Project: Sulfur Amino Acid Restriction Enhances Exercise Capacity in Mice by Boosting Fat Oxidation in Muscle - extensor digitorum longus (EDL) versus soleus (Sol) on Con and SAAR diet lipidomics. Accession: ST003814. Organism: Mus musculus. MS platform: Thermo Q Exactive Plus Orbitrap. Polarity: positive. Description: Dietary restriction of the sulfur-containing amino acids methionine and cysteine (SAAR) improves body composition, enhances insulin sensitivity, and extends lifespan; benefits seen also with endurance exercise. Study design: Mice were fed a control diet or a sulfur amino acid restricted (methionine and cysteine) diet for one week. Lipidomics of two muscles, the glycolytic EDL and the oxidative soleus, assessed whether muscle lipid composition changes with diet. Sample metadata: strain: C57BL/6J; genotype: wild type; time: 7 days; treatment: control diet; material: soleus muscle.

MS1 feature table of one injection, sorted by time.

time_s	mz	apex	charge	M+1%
933	772.728	2.5e6	1	51
933	759.671	2.0e6	1	48
933	800.722	1.8e6	1	53
933	641.597	1.6e6	1	52
933	800.555	1.5e6	1	46
933	746.676	1.2e6	1	50
933	774.708	1.2e6	1	56
933	523.472	1.2e6	1	40
933	786.744	9.2e5	1	59
933	728.702	9.0e5	1	47
933	418.258	8.0e5	-	-
933	535.883	7.9e5	-	-
933	784.728	7.8e5	1	48
933	758.712	7.7e5	-	-
933	730.681	6.4e5	1	49
933	768.755	6.3e5	1	61
933	783.671	6.1e5	-	-
933	376.211	6.0e5	1	22
933	596.524	4.9e5	1	38
933	436.268	4.9e5	-	-
933	432.346	4.8e5	-	-
933	744.697	4.3e5	-	-
933	798.636	4.0e5	-	-
933	657.993	3.1e5	-	-
933	767.676	2.7e5	-	-
933	739.703	2.5e5	-	-
935	938.761	1.3e6	1	70
935	946.770	9.3e5	1	64
935	658.541	8.3e5	1	49
935	501.322	7.9e5	1	26
935	818.566	6.8e5	1	55
935	617.513	5.9e5	-	-
935	337.273	5.1e5	-	-
935	742.718	3.6e5	-	-
935	536.467	2.8e5	-	-
936	639.495	1.2e6	-	-
936	699.603	4.9e5	-	-
936	483.440	4.1e5	-	-
936	922.767	3.4e5	-	-
936	876.646	3.2e5	-	-
936	708.576	3.2e5	-	-
938	772.584	2.5e6	1	58
938	808.664	1.6e6	1	50
938	532.439	1.5e6	1	33
938	865.650	1.4e6	1	30
938	515.412	9.1e5	-	-
938	888.646	5.1e5	-	-
938	589.479	4.8e5	-	-
938	732.554	4.8e5	-	-
938	804.589	3.1e5	-	-
939	779.555	9.7e5	-	-
939	775.544	9.3e5	-	-
939	892.692	6.5e5	-	-
939	787.515	4.9e5	-	-
939	784.583	4.0e5	-	-
939	567.498	3.8e5	-	-
940	797.566	1.4e6	-	-
940	738.523	8.8e5	-	-
940	772.620	8.2e5	-	-
940	496.233	7.0e5	1	47
940	842.566	5.4e5	-	-
940	794.583	4.9e5	-	-
940	825.682	4.6e5	-	-
940	668.467	3.8e5	-	-
940	752.218	3.6e5	-	-
940	664.266	3.3e5	-	-
942	499.260	2.3e6	1	29
942	307.109	2.2e6	1	24
942	792.603	2.0e6	1	73
942	363.171	1.7e6	1	25
942	747.513	1.7e6	-	-
942	790.552	9.0e5	-	-
942	749.899	6.7e5	-	-
942	701.409	6.3e5	-	-
942	311.103	4.5e5	-	-
942	851.613	4.3e5	-	-
942	663.253	4.0e5	-	-
942	665.095	3.9e5	-	-
942	748.541	3.1e5	-	-
943	808.562	2.5e6	-	-
943	555.323	2.1e6	1	40
943	794.546	1.7e6	1	50
943	664.008	1.5e6	1	43
943	663.906	1.5e6	1	29
943	443.197	1.4e6	-	-
943	387.134	1.2e6	-	-
943	808.583	1.0e6	1	48
943	611.384	9.5e5	1	47
943	549.487	9.4e5	-	-
943	801.533	9.3e5	1	55
943	800.535	8.2e5	-	-
943	921.727	6.8e5	-	-
943	819.693	5.9e5	-	-
943	550.490	5.8e5	-	-
943	920.723	5.0e5	-	-
943	679.909	4.7e5	1	37
943	763.896	4.6e5	-	-
943	893.696	4.3e5	-	-
943	817.562	4.0e5	-	-
943	663.704	3.9e5	-	-
945	704.557	2.5e6	1	61
945	774.635	1.9e6	1	45
945	707.604	1.9e6	1	48
945	662.916	1.7e6	1	46
945	778.552	1.5e6	-	-
945	790.572	1.3e6	1	57
945	608.381	9.5e5	1	41
945	836.592	9.4e5	-	-
945	718.610	8.4e5	-	-
945	751.211	7.4e5	-	-
945	633.400	7.0e5	-	-
945	681.043	5.7e5	1	33
945	852.645	5.5e5	-	-
945	786.520	5.1e5	-	-
945	850.608	4.4e5	-	-
945	667.445	4.2e5	1	62
945	661.821	3.9e5	-	-
945	775.515	3.8e5	-	-
945	864.625	3.5e5	-	-
946	822.576	2.1e6	-	-
946	850.673	8.8e5	-	-
946	768.586	8.5e5	-	-
946	711.519	5.8e5	-	-
946	789.531	5.2e5	1	72
946	806.619	5.2e5	-	-
946	739.572	5.0e5	-	-
946	765.246	4.5e5	-	-
947	804.568	1.0e6	1	60
947	846.598	1.0e6	1	48
947	791.555	4.7e5	-	-
947	739.524	3.8e5	-	-
949	694.493	9.3e5	1	44
949	814.424	4.7e5	-	-
949	832.582	2.6e5	-	-
950	840.646	2.2e6	1	55
950	782.649	1.7e6	1	61
950	809.566	1.4e6	1	28
950	823.581	1.2e6	-	-
950	749.536	8.1e5	-	-
950	523.435	7.5e5	1	38
950	824.649	6.0e5	-	-
950	264.268	3.5e5	-	-
950	851.612	3.0e5	-	-
951	311.257	9.2e5	-	-
951	310.310	5.1e5	-	-
951	837.597	4.7e5	-	-
951	822.597	4.2e5	-	-
951	798.571	3.0e5	-	-
951	812.615	2.9e5	-	-
953	822.640	8.3e5	1	51
953	282.278	6.4e5	-	-
953	580.565	3.8e5	-	-
954	826.675	1.8e6	1	50
954	964.779	1.1e6	1	61
954	918.738	8.9e5	1	68
954	794.613	4.9e5	-	-
954	702.320	4.6e5	1	36
954	572.524	3.5e5	-	-
954	495.440	3.4e5	-	-
954	539.445	2.6e5	-	-
954	792.587	2.5e5	-	-
956	926.463	2.4e6	1	55
956	828.648	2.1e6	1	54
956	624.519	1.2e6	1	52
956	652.671	1.1e6	1	38
956	593.513	9.5e5	1	44
956	985.880	8.4e5	-	-
956	963.905	5.0e5	-	-
956	940.780	4.7e5	-	-
957	313.273	2.5e6	1	20
957	337.273	1.7e6	1	24
957	944.754	1.4e6	1	60
957	844.643	7.3e5	1	75
957	866.662	6.8e5	1	45
957	692.618	6.1e5	-	-
957	666.686	5.3e5	1	43
957	493.497	3.9e5	-	-
957	537.487	2.9e5	-	-
957	568.566	2.5e5	-	-
957	949.708	2.5e5	-	-
958	710.592	1.1e6	-	-
958	838.628	7.9e5	1	53
958	802.571	6.0e5	1	44
958	638.571	5.6e5	-	-
958	714.587	4.2e5	1	42
958	718.645	2.6e5	-	-
960	801.726	1.1e6	-	-
960	480.513	9.0e5	1	41
960	677.468	7.8e5	1	54
960	848.652	5.0e5	1	40
960	941.784	3.0e5	-	-
961	782.605	1.3e6	1	50
961	748.585	9.0e5	1	57
961	689.510	7.3e5	1	37
961	465.264	6.2e5	1	32
961	798.600	3.9e5	1	54
961	479.481	3.6e5	-	-
961	910.734	3.3e5	-	-
961	811.666	2.9e5	-	-
961	658.624	2.5e5	-	-
